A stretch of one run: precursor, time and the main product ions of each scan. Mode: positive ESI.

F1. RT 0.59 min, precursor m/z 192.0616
82.0139:23 86.9927:29 100.0243:134 105.0033:65 110.0087:63 118.0350:50 128.0193:999 146.0299:223 151.0353:42

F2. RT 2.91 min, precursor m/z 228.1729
83.0856:44 84.0889:37 100.1120:999 101.1153:900 210.1681:542

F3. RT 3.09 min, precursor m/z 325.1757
84.0446:43 108.0806:89 110.0603:54 122.0712:43 124.0756:157 136.0757:999 137.0603:67 153.1023:612 155.0704:142 173.0955:97 179.0701:111 190.1227:59 196.0966:99 201.0909:48 215.1072:49 218.1176:227 219.1015:41 220.0978:41 230.1179:57 247.1441:59 250.1431:128 261.1155:56 262.1067:98 264.1227:46 265.1172:41 275.1036:49 278.1389:429 279.1323:83 280.1176:70 289.1143:55 290.1400:39 293.1128:64 307.1282:245 307.1664:130 308.1141:117 325.1786:669

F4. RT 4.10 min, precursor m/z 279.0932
86.0601:7 86.0965:101 120.0805:6 131.0855:6 145.1011:6 149.0231:8 159.0806:6 166.0864:6 173.0962:10 187.0751:6 187.1118:7 201.0460:18 215.1048:8 219.0570:273 229.1341:14 233.1174:7 234.1122:9 247.1105:11 247.1429:8 261.0869:9 261.1221:14 261.1596:40 262.1064:9 279.0935:999

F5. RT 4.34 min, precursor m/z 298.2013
79.0546:28 81.0700:171 85.0649:238 86.0601:126 87.0441:247 98.0601:42 104.0706:999 105.0704:28 109.0648:205 116.0707:66 119.0860:28 127.0753:469 147.0809:33 149.0969:26 161.0968:36 165.0916:37 172.1332:157 203.1073:31 207.1026:33 220.0967:72 228.1235:51 230.1387:303 234.1149:35 238.1069:85 248.0919:57 252.1025:41 252.1262:32 262.1116:27 263.1281:52 266.1025:127 280.1202:58 280.1581:37 280.1933:36 281.1042:47 281.1414:80 298.2035:878

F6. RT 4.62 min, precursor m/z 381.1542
109.0649:217 121.0649:217 143.0856:242 157.1015:293 164.0708:422 171.1172:242 177.0910:272 185.0964:226 197.0962:261 201.0915:261 203.1068:219 211.1112:236 213.1275:223 215.1058:373 229.0866:242 229.1216:367 239.1069:304 243.1016:244 243.1387:239 257.1169:518 271.1338:311 275.1294:235 285.1136:342 289.1093:248 289.1448:260 299.1284:449 303.1262:371 317.1082:457 317.1451:497 321.1391:250 335.1496:340 345.1341:441 349.1391:740 363.1476:660 364.1407:237 381.1582:999

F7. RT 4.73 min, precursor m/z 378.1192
96.0808:56 302.1212:999 330.1161:320 378.1184:126

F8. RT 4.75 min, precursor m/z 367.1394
145.1010:274 147.0806:271 157.1015:327 159.1168:258 164.0706:266 173.0959:351 187.1115:356 189.0913:271 199.1110:258 201.0915:337 203.1064:325 211.1117:263 215.1069:387 217.1238:252 229.0874:308 229.1219:361 243.1001:344 243.1385:363 245.1163:304 257.1188:333 261.1136:310 271.0965:285 275.1296:310 285.1141:352 285.1499:260 289.1102:362 303.1254:574 303.1613:285 321.1358:394 331.1212:543 331.1566:359 335.1240:508 335.1629:257 349.1270:648 349.1705:402 367.1339:999

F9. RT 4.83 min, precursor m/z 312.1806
105.0702:181 107.0856:184 119.0857:167 125.0601:156 131.0858:234 133.1013:190 138.0916:207 145.1015:227 147.0808:229 147.1167:193 153.0550:151 167.0704:138 173.1328:219 175.0756:249 179.1068:200 193.0853:177 207.1015:388 213.0760:129 220.0965:140 231.1020:133 231.1385:145 234.1135:216 249.1123:123 252.1233:217 262.1094:210 266.1396:182 271.1180:356 277.1119:231 277.1430:276 280.1191:319 294.1349:416 294.1709:387 294.2070:123 295.1183:273 295.1548:231 312.1839:999

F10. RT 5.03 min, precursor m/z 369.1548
109.0648:189 119.0856:171 145.1010:174 157.1012:166 159.0807:181 161.0962:194 171.1169:201 173.0962:238 175.0758:195 175.1118:168 187.1118:182 189.0914:245 199.1120:216 203.1070:295 213.0913:154 215.1068:200 217.0867:189 217.1220:249 227.1072:251 229.1228:155 231.1009:263 241.1221:157 245.1172:392 255.1022:155 259.0947:183 259.1333:352 273.1128:330 287.1283:307 291.1232:243 305.1390:444 315.1227:160 319.1232:218 333.1338:299 351.1450:382 352.1417:170 369.1506:999

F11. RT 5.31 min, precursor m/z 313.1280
81.0700:429 109.0649:397 119.0856:287 133.0648:277 141.0909:730 142.0945:434 143.0857:269 147.0804:423 161.0597:499 161.0961:379 165.0910:265 175.0754:849 185.0960:315 189.0910:625 193.0859:826 199.1120:349 203.0703:848 203.1071:472 205.0862:291 207.1013:494 217.0865:616 217.1220:613 221.0808:326 221.1165:427 227.1073:344 235.0961:871 235.1323:370 245.1175:855 249.1116:312 263.0918:611 263.1253:299 267.1215:373 277.1445:524 281.1027:370 295.1189:439 313.1252:999

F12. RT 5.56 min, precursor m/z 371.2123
75.0443:11 85.0649:11 89.0597:105 90.0631:29 99.0443:11 145.0857:24 146.0892:17 173.0956:11 181.0720:17 205.0861:11 208.1193:390 209.1227:519 215.1073:11 222.1351:16 223.1374:27 233.1159:11 243.1017:11 250.1306:16 251.1324:43 275.1280:13 371.2114:999

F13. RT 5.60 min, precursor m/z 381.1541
96.0807:142 107.0854:68 109.0645:68 114.1279:101 171.1174:76 173.0957:101 183.1165:67 187.1122:76 197.1321:67 201.0907:73 211.1127:68 213.1277:74 215.1069:124 229.1224:88 243.1022:83 243.1382:101 257.1168:144 271.1333:94 275.1275:82 285.1123:104 285.1479:74 289.1440:69 299.1281:68 299.1639:106 303.1230:110 317.1396:101 321.1332:88 327.1587:78 331.1184:67 335.1498:80 345.1331:132 345.1703:97 349.1344:70 363.1401:125 363.1884:75 381.1517:999

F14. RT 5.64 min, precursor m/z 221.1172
91.0541:80 93.0699:31 95.0492:38 95.0856:28 105.0699:131 107.0856:35 109.0646:30 117.0699:38 119.0855:168 121.0646:43 129.0697:69 133.0650:65 133.1011:185 135.0802:50 137.0596:50 137.0962:32 143.0854:92 145.0650:39 147.0804:999 147.1170:55 157.1009:42 161.0612:62 161.0701:70 161.0961:605 162.0555:30 163.0754:55 171.0802:87 175.0749:60 175.1114:99 179.1063:86 189.0909:539 193.0856:32 193.1226:29 203.0701:84 203.1051:103 221.1154:646

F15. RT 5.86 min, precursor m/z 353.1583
107.0854:47 119.0853:53 157.1016:48 159.0804:46 159.1173:52 161.0964:62 171.1169:51 173.0963:60 187.1116:65 201.0908:74 201.1274:64 203.1062:47 205.1220:50 211.1121:61 215.1069:79 219.1018:47 229.0860:51 229.1227:99 233.1172:52 243.1024:48 243.1376:81 247.1325:52 257.1170:62 261.1117:73 261.1468:46 271.1329:84 275.1279:95 289.1086:48 289.1433:110 293.1394:48 303.1235:49 307.1538:49 317.1387:69 321.1361:57 335.1487:108 353.1573:999

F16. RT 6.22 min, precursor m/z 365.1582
91.0542:80 93.0699:73 95.0855:73 105.0700:105 107.0853:69 119.0855:103 133.1011:87 145.1009:82 157.1008:104 159.1166:85 171.1163:104 183.1170:70 185.0958:77 185.1324:69 195.1169:75 199.1118:107 213.1275:90 227.1067:103 241.1223:92 245.1166:82 255.1379:73 259.1317:86 261.1660:86 269.1168:108 273.1488:75 287.1274:122 301.1430:114 301.1795:73 305.1387:85 319.1534:97 329.1379:112 329.1740:75 333.1372:93 347.1485:159 347.1863:74 365.1573:999

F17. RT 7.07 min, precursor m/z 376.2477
147.0803:76 161.0960:79 171.0802:79 175.0753:117 189.0909:523 191.1063:48 199.0753:108 203.0700:130 203.1065:50 207.1015:64 216.1102:43 217.0860:594 221.1172:528 227.0704:60 231.1016:111 235.0965:271 245.0809:404 248.1365:59 249.1121:405 251.1275:42 253.1433:521 259.0965:112 263.0913:159 267.1224:67 276.1313:92 277.1070:999 281.1380:142 291.1227:43 295.1175:315 299.1489:46 309.1332:751 327.1441:93 332.2583:94 341.1600:95 344.2220:117 376.2482:983

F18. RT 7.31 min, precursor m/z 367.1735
105.0696:52 107.0854:56 109.0646:80 119.0856:57 121.0648:66 133.1011:63 145.1009:73 157.1015:62 159.0807:73 159.1169:67 161.0959:64 173.0963:69 175.1120:52 183.1166:71 187.1117:75 201.1278:63 211.1116:69 215.1067:63 229.1223:119 235.1325:60 243.1025:62 243.1387:123 257.1169:82 257.1545:69 261.1479:62 271.1331:107 275.1281:65 285.1490:64 289.1430:102 303.1591:102 317.1386:97 321.1709:63 331.1532:68 335.1499:62 349.1637:91 367.1730:999

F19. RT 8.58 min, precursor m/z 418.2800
171.1169:82 181.1010:137 185.0963:59 195.1170:163 199.1119:171 213.1277:267 217.1228:53 223.1122:370 225.1277:51 227.1069:111 231.1378:125 241.1225:999 245.1164:62 245.1543:115 251.1061:71 255.1383:147 259.1332:615 269.1173:270 273.1487:741 277.1073:55 277.1444:57 287.1278:325 291.1592:752 301.1436:437 305.1396:63 305.1748:706 309.1332:125 319.1543:468 323.1855:355 333.1692:337 337.1656:70 351.1809:375 355.2111:89 365.1974:51 383.2080:135 386.1584:88

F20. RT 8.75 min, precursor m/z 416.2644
93.0696:281 107.0856:353 119.0854:351 123.0806:380 143.0854:286 145.1015:397 169.1010:276 183.1176:298 187.1119:514 211.1125:316 213.1288:306 215.1080:316 229.1226:674 239.1439:305 243.1376:381 257.1175:592 257.1537:340 261.1491:506 271.1330:448 281.1511:294 285.1128:373 289.1436:905 299.1284:540 299.1641:462 303.1602:472 317.1388:999 317.1747:443 321.1703:334 331.1538:324 331.1901:704 335.1491:292 335.1849:339 349.1641:587 349.2020:345 363.2162:285 367.1753:677

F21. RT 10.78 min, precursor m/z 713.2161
93.0700:26 95.0493:26 95.0857:23 107.0858:33 109.0651:42 123.0804:43 149.0959:21 151.0757:50 183.1018:51 184.0736:37 193.1225:36 329.1362:20 345.1663:70 369.2389:27 371.2195:48 509.2902:68 511.3019:21 523.3030:179 541.3135:999 553.2802:27 567.2939:27 585.1318:56 585.3034:791 669.2264:67 713.2170:262

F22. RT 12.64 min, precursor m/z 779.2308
91.0575:999 92.0570:122 93.0544:86 114.0735:188 149.0450:78 167.0558:275 168.0565:130 223.0645:227 224.0643:94 225.0426:186 226.0426:87 285.0093:335 286.0104:245 287.0072:308 288.0068:87 299.0614:585 300.0623:400 301.0596:432 302.0598:146 355.0702:430 356.0710:557 357.0684:483 358.0686:285 359.0277:255 360.0298:325 361.0271:370 362.0276:187 371.1017:84 372.1031:96 373.0980:87 374.0857:78 375.0792:80 429.0901:83 430.0884:101 431.0875:120 432.0867:131

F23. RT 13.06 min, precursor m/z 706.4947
118.8739:28 327.0762:136 383.1411:328 439.2022:515 495.2661:999 495.4500:30 511.4605:37 551.3286:564 551.4050:54 607.3917:587 663.4531:356

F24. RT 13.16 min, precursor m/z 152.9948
79.9966:64 88.0043:155 88.9524:107 89.0020:999 97.0096:73 98.0073:506 98.0173:89 100.0145:264 101.0112:139 106.9633:28 107.0126:26 107.0855:20 109.0186:36 110.0165:25 111.0201:117 111.9683:547 112.0179:916 115.9641:61 117.9595:318 118.9675:50 121.0232:37 129.9790:256 130.0166:22 133.9746:30 135.9701:182 138.9801:23 140.9754:110 152.9951:99

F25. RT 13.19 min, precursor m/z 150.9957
77.9988:149 87.0041:999 96.0093:52 99.0136:71 110.0200:408 113.9636:607 131.9742:316

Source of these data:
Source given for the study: environmental samples
Mass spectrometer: Q Exactive
Material: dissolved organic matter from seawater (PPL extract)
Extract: solid phase extraction (PPL), methanol
Method: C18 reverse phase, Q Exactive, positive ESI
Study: Lab ETNP 2017 and 2018
Keywords: DOM, marine metabolomes
Repository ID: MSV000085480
